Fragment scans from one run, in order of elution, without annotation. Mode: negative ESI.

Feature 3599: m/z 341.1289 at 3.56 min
59.0150 67
61.0215 29
61.9880 100
71.0132 33
74.0240 29
80.9624 29
82.9572 33
85.0346 33
98.0220 33
99.0459 33
101.0234 67
108.0281 29
109.0265 67
115.0533 67
127.0478 33
131.0032 29
135.0307 29
137.0748 29
138.9651 29
145.0505 67
151.0537 67
151.9982 33
176.9712 33
187.0738 33
198.9843 33
258.9189 33
267.0775 33
281.2518 67

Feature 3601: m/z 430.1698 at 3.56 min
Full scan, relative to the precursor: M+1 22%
59.0129 33
61.9957 33
79.9640 67
80.9662 33
93.9741 33
99.0417 29
102.0543 29
109.0265 29
116.0533 29
122.9752 67
124.0106 33
127.0367 33
137.9861 100
145.0522 67
174.0742 67
186.0737 33
246.0997 100
248.1189 67
272.0798 33
288.0659 33
290.1303 67
292.1277 33
298.1391 33
334.2405 67
352.2321 33
369.2411 33
370.2490 33
400.2171 67

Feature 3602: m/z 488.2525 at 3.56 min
59.0161 4
61.9869 4
66.0066 4
71.9924 4
78.9606 4
79.9640 4
94.9822 4
100.0371 4
110.0192 4
115.0247 4
122.9799 9
124.0090 4
126.0061 4
136.8938 4
151.9895 4
178.1021 4
184.0054 4
192.0696 4
196.0652 100
196.7723 4
197.9904 4
223.0613 4
227.1136 4
229.1640 4
238.0386 4
248.0259 4
267.0775 4
452.3346 9

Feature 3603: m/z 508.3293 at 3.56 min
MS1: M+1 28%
59.0129 1
78.9618 6
79.9527 2
96.9729 2
122.9721 2
123.9715 2
137.9911 2
152.9908 5
182.0282 2
196.0692 2
216.0381 1
224.1036 1
231.1040 1
311.1456 2
358.8433 1
365.0459 1
365.9782 1
374.2836 1
380.1490 3
384.2315 1
387.9786 2
403.2506 2
410.1657 3
421.2685 100
426.0556 2
452.1732 2
470.2015 3
488.3026 3

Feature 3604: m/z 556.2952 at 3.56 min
79.9602 6
112.9840 6
120.0182 6
122.9846 7
139.0678 6
145.0454 6
152.9960 100
162.9998 6
165.9827 6
196.0632 6
206.0213 6
209.9979 6
228.1207 6
236.0999 6
267.0661 7
366.1825 7
396.8646 6
398.1927 6
405.0078 7
411.9807 6
414.0170 6
419.9686 6
421.2714 45
421.9293 6
423.6833 6
424.1288 6
496.3442 7
508.3190 7

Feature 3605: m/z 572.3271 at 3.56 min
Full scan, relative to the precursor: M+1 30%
61.9858 2
78.9618 5
152.9960 100
153.9954 7
155.0051 5
171.0081 5
255.2080 2
266.0886 2
267.0867 2
286.3583 2
303.1194 2
304.0818 2
307.9758 2
331.2490 2
399.2253 2
435.2184 2
440.0691 2
462.1669 2
466.2635 2
467.2715 2
476.1931 2
477.2056 2
477.9611 2
483.2570 2
484.2646 5
485.2548 55
496.2502 2
536.1926 2

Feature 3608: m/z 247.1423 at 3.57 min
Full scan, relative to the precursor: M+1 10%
59.0129 100
61.9891 43
79.9665 43
83.0481 43
94.9808 43
99.0067 43
99.9219 43
100.0399 50
107.0371 43
116.0700 43
121.0798 43
125.0126 43
138.9900 43
141.0219 43
147.0068 43
173.0929 43
174.0241 43
204.0252 43

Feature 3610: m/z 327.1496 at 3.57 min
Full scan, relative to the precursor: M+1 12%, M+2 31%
59.0161 13
61.9902 4
83.0507 14
84.0474 4
91.0532 11
98.0609 4
100.0371 71
108.0456 6
114.0561 9
122.9768 4
126.0550 12
128.0747 6
130.0912 9
135.0307 6
140.0689 4
150.0415 4
151.0399 6
152.0814 4
167.0780 9
170.0832 4
171.0798 4
185.0878 11
205.1106 15
229.1278 6
241.1797 6
247.1281 100
267.0730 6
291.1606 9

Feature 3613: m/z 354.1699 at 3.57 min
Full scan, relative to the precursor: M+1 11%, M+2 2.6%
45.9931 1
61.9891 100
143.0434 1
173.0541 2

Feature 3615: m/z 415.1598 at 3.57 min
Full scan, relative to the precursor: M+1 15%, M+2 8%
59.0150 2
61.9902 1
74.0180 1
79.9565 15
94.9781 7
122.9752 100
327.2405 2
371.2339 2

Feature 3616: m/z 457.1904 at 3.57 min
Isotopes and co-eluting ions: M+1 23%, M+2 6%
45.9950 4
61.9880 100
64.9706 4
79.9602 9
80.9131 4
93.0446 4
94.9795 4
100.9288 4
122.9752 21
124.0075 4
143.0299 4
148.0770 4
152.9926 9
153.9919 4
156.1936 4
157.0060 4
159.0163 4
168.0130 4
171.0045 4
174.0872 4
178.0515 4
179.0242 4
183.0022 4
217.0017 9
252.1774 4
298.1415 4
372.2256 4
374.9717 9

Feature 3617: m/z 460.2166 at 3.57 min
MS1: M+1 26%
61.9880 100
100.0385 33
101.0291 67
122.9815 67
124.0748 33
126.0550 67
132.0589 67
152.0051 67
164.0691 33
168.0677 33
172.0996 33
174.0835 33
192.0774 33
200.0960 33
224.0994 33
244.0801 67
245.0933 33
251.1029 33
257.1176 67
273.1309 33
274.1188 29
276.1165 67
277.9338 29
283.1332 67
289.0853 29
345.1757 33
384.1736 33
416.2102 33

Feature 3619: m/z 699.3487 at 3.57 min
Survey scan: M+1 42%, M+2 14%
59.0118 2
68.9991 2
79.9602 4
80.9649 2
94.9795 4
96.9702 2
116.9786 2
119.0365 2
122.9737 72
126.8957 2
152.9960 66
159.0074 2
171.0118 7
303.2320 4
457.2315 100
474.4131 2
484.3110 2
490.9550 2
500.2686 2
507.0145 2
518.2908 2
519.2350 15
522.0696 2
539.0698 2
544.2767 11
575.3154 2
579.0900 2
639.0579 2

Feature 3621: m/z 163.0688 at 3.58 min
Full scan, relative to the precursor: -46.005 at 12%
41.9990 86
44.9987 86
76.9727 86
77.9771 86
79.9614 100
105.0170 86
125.9066 86

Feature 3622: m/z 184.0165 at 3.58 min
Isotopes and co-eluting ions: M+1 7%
41.0040 100
57.9832 100
64.0169 100
70.0325 100
84.0500 100
89.0157 100
94.0272 100
95.0396 100
96.9576 100
102.0315 100
140.9684 100

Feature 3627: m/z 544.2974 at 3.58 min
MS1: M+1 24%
78.9555 3
152.9959 100
171.0043 5
457.2342 42

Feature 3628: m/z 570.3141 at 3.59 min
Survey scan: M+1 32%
78.9593 2
152.9959 100
171.0062 6
240.0264 2
267.0750 2
457.2342 34
483.2474 43
544.2533 6

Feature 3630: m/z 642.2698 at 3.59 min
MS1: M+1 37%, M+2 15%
295.9929 3
425.2725 16
575.3250 100
582.2253 2

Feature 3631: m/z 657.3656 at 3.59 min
61.9913 4
86.0014 4
116.9770 4
130.0895 4
149.0584 4
171.0264 4
180.0993 4
182.0318 4
187.0429 4
241.0551 4
247.0529 4
249.1113 4
295.9807 5
389.9878 5
425.2493 5
447.2557 35
506.1980 4
526.1970 5
537.2144 4
545.2110 4
547.2375 4
575.3318 100
577.3527 5
595.4083 5
597.1378 5
597.3130 40
597.4194 5
642.2373 15

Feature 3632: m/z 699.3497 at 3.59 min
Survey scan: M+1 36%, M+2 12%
64.9705 3
79.9564 10
94.9794 4
97.1085 1
99.0178 1
119.0379 1
122.9767 100
123.1513 1
139.0329 1
141.0184 1
149.0516 1
163.0087 1
180.0540 1
200.0501 1
255.0417 1
406.9726 1
447.2438 3
519.2410 6
535.2358 1
544.9879 1
553.0981 1
575.3250 6
579.1031 3
597.3198 3
639.2599 3
655.3345 1
663.3090 1
667.3253 1

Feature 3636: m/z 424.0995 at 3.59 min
61.9935 25
74.0240 21
79.9576 25
81.8715 21
87.0590 21
95.0520 21
122.9767 75
136.9348 21
143.1206 21
150.0466 25
151.9964 21
176.0450 25
183.1142 21
187.1064 21
198.0892 21
199.1349 21
200.0442 21
208.1324 25
248.0014 50
266.0838 50
267.0705 50
274.0209 25
303.9762 25
324.0095 25
327.2351 25
364.0528 50
371.2364 100
406.9755 75

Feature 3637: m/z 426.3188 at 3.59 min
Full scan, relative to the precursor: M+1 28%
61.9935 50
80.9636 43
89.0223 43
96.0066 43
112.0404 50
124.9654 43
126.0170 43
130.0863 43
133.9875 43
136.0188 43
137.9926 43
154.0424 43
174.0222 43
195.0589 43
196.0513 43
207.0613 43
210.0120 43
223.0318 43
247.9947 50
268.0750 50
274.0163 50
283.1046 43
292.0699 43
299.3339 43
304.0301 43
339.1887 50
408.2863 100
424.1951 50

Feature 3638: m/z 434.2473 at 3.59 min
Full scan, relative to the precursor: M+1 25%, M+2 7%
60.0156 2
61.9868 40
63.8944 2
63.9944 2
72.0090 2
74.0276 4
80.9155 2
87.0550 24
88.0373 2
94.9794 2
98.0247 2
100.0033 2
125.0502 2
140.9851 2
143.1189 2
155.8810 2
183.1047 2
187.1121 4
201.1229 2
208.1344 9
254.0261 2
267.0750 2
289.0468 2
327.2326 13
353.2189 2
370.0649 2
371.2336 100
426.2961 4

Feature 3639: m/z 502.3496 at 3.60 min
61.9880 100
74.0276 8
96.0080 8
98.0247 8
109.0367 8
122.9736 9
128.0348 8
135.0633 8
141.9813 8
144.0619 8
152.9977 8
171.0705 8
187.1121 8
188.0360 8
195.9332 8
202.0707 8
213.0861 8
214.0966 8
217.0347 8
217.9735 8
232.9984 8
254.0395 8
279.1908 8
321.0265 8
327.2402 18
371.2201 75
458.1783 9
466.2753 9

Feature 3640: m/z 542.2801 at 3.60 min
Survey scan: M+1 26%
78.9593 4
152.9959 100
171.0062 8
455.2231 43

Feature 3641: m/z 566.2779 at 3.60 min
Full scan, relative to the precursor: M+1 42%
78.9618 5
80.9155 4
90.0316 4
112.9989 4
118.9705 4
124.9748 4
136.0565 4
138.9816 4
152.9942 85
171.0043 14
262.0100 5
280.0203 9
387.1898 4
389.7464 4
402.2294 4
407.7271 4
423.9230 4
425.1247 4
430.0327 4
431.9845 4
432.8495 4
435.2444 4
439.2379 5
455.2201 100
479.2151 9
484.0323 5
506.2012 5
542.2487 23

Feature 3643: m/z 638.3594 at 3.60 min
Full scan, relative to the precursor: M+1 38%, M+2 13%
94.9808 1
186.0525 2
290.0918 1
291.1603 1
298.2359 1
325.1818 1
327.1690 1
339.1758 1
371.2391 5
425.2725 6
527.2743 1
535.3301 1
552.2689 1
553.2833 1
556.1628 3
558.2527 1
564.3488 1
572.5576 1
573.5399 2
574.5905 2
574.8566 1
575.3183 100
575.4531 2
575.6217 1
575.8746 1
576.3704 1
578.2039 2
620.1821 2

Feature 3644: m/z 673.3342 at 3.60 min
61.9913 10
191.0192 10
215.0600 10
236.0176 10
285.0398 10
285.9468 10
301.1480 10
324.0374 10
325.1083 10
357.9943 10
360.0819 10
371.2336 12
453.9736 12
463.2245 24
509.0317 10
510.0532 10
520.3881 10
523.2419 10
531.2638 10
544.9190 10
547.2868 10
550.1969 10
553.1444 12
575.3284 100
575.4565 12
583.3075 12
613.2651 37
629.2054 12

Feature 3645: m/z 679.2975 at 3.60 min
61.9880 12
80.9206 10
122.9720 12
136.8888 10
160.9554 10
183.0191 10
202.9806 10
220.9673 10
237.9430 10
269.1275 10
295.0990 10
543.2178 12
559.0333 12
573.2203 12
585.2131 12
596.9970 12
597.2580 12
599.3307 24
603.2454 24
613.3243 36
619.1361 12
619.3005 24
629.1243 12
629.2441 12
635.2795 12
643.3489 48
647.2293 100
661.2729 24

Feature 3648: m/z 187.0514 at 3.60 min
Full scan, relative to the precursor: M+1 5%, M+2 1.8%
43.0003 7
71.0120 2
115.0201 100

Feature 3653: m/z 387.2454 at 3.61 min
57.9736 43
59.0150 100
61.9847 50
89.0237 50
96.9674 43
99.0473 43
103.0562 43
108.8519 43
109.0705 43
113.0214 43
122.9783 100
124.9686 43
143.1207 50
186.1274 50
208.1245 50
222.0718 43
222.9144 43
230.0605 43
243.0208 100
248.9386 43
255.2462 43
256.2035 100
263.1853 43
289.0900 50
313.2263 50
345.1470 50
357.2159 100
369.2249 100

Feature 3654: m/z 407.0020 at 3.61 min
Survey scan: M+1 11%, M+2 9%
59.0172 5
61.9891 18
71.0227 5
74.0264 14
79.9565 14
87.0551 9
94.9808 5
122.9768 5
129.0195 5
136.9382 14
150.9587 5
152.9300 9
154.9963 18
178.9527 14
182.9926 5
183.1162 9
187.1084 5
197.0030 5
208.1488 5
208.9646 37
214.1564 5
265.1541 5
267.0821 5
269.0401 5
296.1986 5
326.1711 5
327.2430 14
371.2204 100

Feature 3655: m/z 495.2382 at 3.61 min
59.0172 16
61.9869 47
78.9606 13
79.9602 16
85.0268 13
89.0251 13
96.9591 13
100.0498 13
113.0229 16
122.9752 100
124.9781 31
126.9037 13
168.0294 13
175.0173 16
208.9585 16
255.0240 16
287.0316 16
295.1402 16
302.2148 16
352.1556 13
355.1260 16
371.2231 31
406.9843 47
407.2451 16
415.2102 16
435.0249 16
459.2471 16
477.0306 16

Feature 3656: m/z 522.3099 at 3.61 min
78.9606 9
80.9131 18
94.9781 8
98.9620 8
121.9861 8
122.9752 18
124.0090 8
128.0301 8
136.9925 8
152.9960 100
166.0443 8
171.0063 18
174.0668 8
183.0858 8
187.0334 9
203.0989 8
204.0955 8
211.0602 8
221.0113 8
223.0278 9
223.1327 9
254.0308 9
371.9545 9
372.1632 8
435.2389 91
459.2501 9
462.1276 9
495.2490 9

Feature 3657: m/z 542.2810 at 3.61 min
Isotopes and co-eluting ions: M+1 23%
78.9593 4
152.9943 100
171.0063 5
455.2204 44

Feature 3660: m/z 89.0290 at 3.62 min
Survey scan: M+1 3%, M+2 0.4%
41.0050 56
43.0206 100
89.0264 2

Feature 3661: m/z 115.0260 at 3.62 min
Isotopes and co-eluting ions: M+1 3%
43.0012 100
89.0264 86

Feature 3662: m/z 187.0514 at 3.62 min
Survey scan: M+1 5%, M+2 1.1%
42.9994 8
71.0156 3
115.0216 100

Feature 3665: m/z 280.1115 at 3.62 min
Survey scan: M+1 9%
59.0161 30
61.9924 30
79.9565 30
80.9131 13
89.0277 30
100.0371 13
101.0277 13
106.9833 15
122.9721 13
124.0106 100
143.0013 13
143.9962 13
150.0347 13
162.9962 13
174.0705 13
175.9388 13
176.8908 13
187.0411 13
187.9513 30
189.9623 13
190.1076 13
194.0182 13
200.9716 15
207.0432 13
214.9859 15
215.9885 13
216.9624 13
217.9488 13

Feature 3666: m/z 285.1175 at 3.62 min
59.0118 100
60.0854 4
61.0204 4
61.9902 5
83.0507 5
84.0204 4
89.0264 5
91.0264 4
96.0480 4
100.0343 4
101.0192 4
109.0690 4
111.0046 5
112.0166 4
115.0216 15
115.8460 4
122.9737 5
124.0075 4
125.0613 5
129.0259 4
161.0233 4
165.0426 4
184.9731 10
196.9971 5
205.0361 5
225.1567 19
238.9631 5
257.0072 5

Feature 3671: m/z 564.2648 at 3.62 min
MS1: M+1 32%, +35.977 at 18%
122.9705 60
153.0013 40
167.0453 20
192.9607 20
254.0420 20
264.0866 20
280.0229 40
331.0265 17
345.1522 40
353.1373 20
361.1657 17
366.1610 17
367.1862 17
378.1487 17
379.9490 17
394.2373 17
396.1761 17
400.8780 17
404.1852 17
407.2140 17
407.9885 17
477.1995 40
490.2422 20
501.2812 20
504.1106 20
520.2538 40
546.2422 20
564.2625 100

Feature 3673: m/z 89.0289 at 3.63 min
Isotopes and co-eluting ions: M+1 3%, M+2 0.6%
41.0049 75
43.0206 100
44.9997 1
71.0168 1
89.0250 2

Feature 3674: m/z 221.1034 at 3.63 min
41.9981 2
43.0187 2
59.0161 12
61.9780 2
71.0132 5
73.0299 2
74.0252 2
76.9715 7
85.0411 2
89.0277 2
93.0338 2
94.9849 7
105.0387 2
111.0120 2
116.9847 2
118.9644 2
130.9839 38
146.9931 2
148.9933 100
149.1340 2
150.8154 2
160.9751 5
164.9920 2
189.0240 2
206.1242 2

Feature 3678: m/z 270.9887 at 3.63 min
42.9994 86
44.9968 86
57.0347 86
61.9913 86
72.9903 86
78.9231 86
81.0711 86
83.0519 86
89.0317 86
99.0794 86
99.9247 86
115.0141 100
124.9718 86
126.9052 100
127.0256 86
129.0019 86
142.9610 86
144.9777 86
153.0864 86
154.9578 86
171.0596 86
180.9434 100
184.9846 86
186.9931 86
199.0160 100
208.9605 86
252.9590 100
253.1825 100

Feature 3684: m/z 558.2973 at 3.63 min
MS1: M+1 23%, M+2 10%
78.9618 5
89.0224 1
96.9646 1
111.0046 2
113.0288 1
131.0482 1
152.9995 3
155.0050 1
171.0044 100
172.0111 1
173.0097 1
175.0285 1
187.0507 2
206.0173 1
207.0452 2
208.0231 1
210.0386 1
214.1522 1
226.0791 1
254.0352 3
256.0191 1
261.0738 1
300.1442 2
303.2148 2
324.1868 1
471.2319 2
495.1645 3
496.3535 2

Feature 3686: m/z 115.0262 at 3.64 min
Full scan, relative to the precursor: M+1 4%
43.0049 100
59.0150 86

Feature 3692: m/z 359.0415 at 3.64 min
59.0140 50
61.9869 25
73.0263 21
80.9105 21
89.0264 50
97.0338 21
122.9705 21
125.9477 21
128.9844 21
135.0323 21
137.0961 21
143.0030 25
150.0587 21
157.9495 21
163.0016 21
169.0840 21
171.0155 21
172.9801 21
186.9950 100
201.0015 50
214.9941 50
216.9975 75
221.1492 50
226.9674 25
247.0199 50
277.0255 100
298.9695 25
341.0031 25

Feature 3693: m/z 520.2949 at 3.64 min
61.9869 15
78.9194 13
89.0237 13
94.9781 31
96.9729 15
122.9721 31
129.0179 13
136.0287 13
139.0297 13
152.0588 13
152.9943 100
154.1664 13
155.0155 15
174.9950 13
187.0392 13
187.8646 13
192.0404 13
193.0016 13
195.1532 13
196.0376 13
227.0627 13
265.0580 13
270.1615 13
297.0239 15
300.9116 13
301.1993 13
433.2416 61
457.2435 15

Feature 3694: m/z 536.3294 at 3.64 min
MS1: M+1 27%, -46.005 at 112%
61.9891 33
78.9206 29
100.0413 29
122.9752 33
125.0582 29
137.0336 29
140.9852 33
152.9960 100
162.0539 29
184.0092 67
187.0392 29
203.0048 29
217.0017 67
227.2004 29
229.0597 29
239.0934 29
246.0688 29
254.0531 67
255.9336 29
267.0729 29
281.2446 33
294.0475 29
313.9978 29
433.2299 33
435.2534 67
451.2652 33
492.3228 33
520.1992 33

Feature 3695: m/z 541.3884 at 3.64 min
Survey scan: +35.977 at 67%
78.9631 13
89.0250 100
109.0367 13
116.9771 13
122.9659 15
141.0269 13
152.0415 13
152.9960 15
155.0173 13
163.1470 13
166.0805 13
174.0593 13
186.0430 13
227.1262 13
228.9258 13
235.0279 13
260.9603 13
262.0943 13
301.2140 15
313.0298 13
317.0882 13
324.9539 13
352.0290 13
356.0906 13
363.0456 13
363.2250 13
505.2534 15
536.3031 15

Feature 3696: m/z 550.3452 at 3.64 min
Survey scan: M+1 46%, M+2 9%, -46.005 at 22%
78.9593 20
79.0767 17
89.0290 17
116.9710 17
122.9768 40
139.9791 17
150.9811 20
152.9995 100
154.9998 20
158.0484 17
176.0488 17
188.0496 17
190.8309 17
196.0376 17
209.1373 17
215.0374 17
233.1079 17
239.0174 17
258.1439 17
267.0752 17
353.2323 20
395.1502 17
396.1845 17
402.9572 17
409.2412 17
431.0273 17
463.2853 100
512.2744 20

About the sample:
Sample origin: Haliotis discus hannai
Instrument: ABI Sciex 5600 TripleTOF
Study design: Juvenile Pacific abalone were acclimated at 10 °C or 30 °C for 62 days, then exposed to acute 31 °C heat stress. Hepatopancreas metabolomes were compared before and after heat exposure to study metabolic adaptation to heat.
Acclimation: 30 °C for 62 days
Method: negative ion mode, HILIC
Treatment: 31 °C acute heat for 3 hours
Material: hepatopancreas
Run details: chromatography: HILIC; Acquity UPLC BEH Amide (100 x 2.1mm, 1.7µm)
Study: Metabolomics Adaptation of Juvenile Pacific Abalone Haliotis discus hannai to Heat Stress
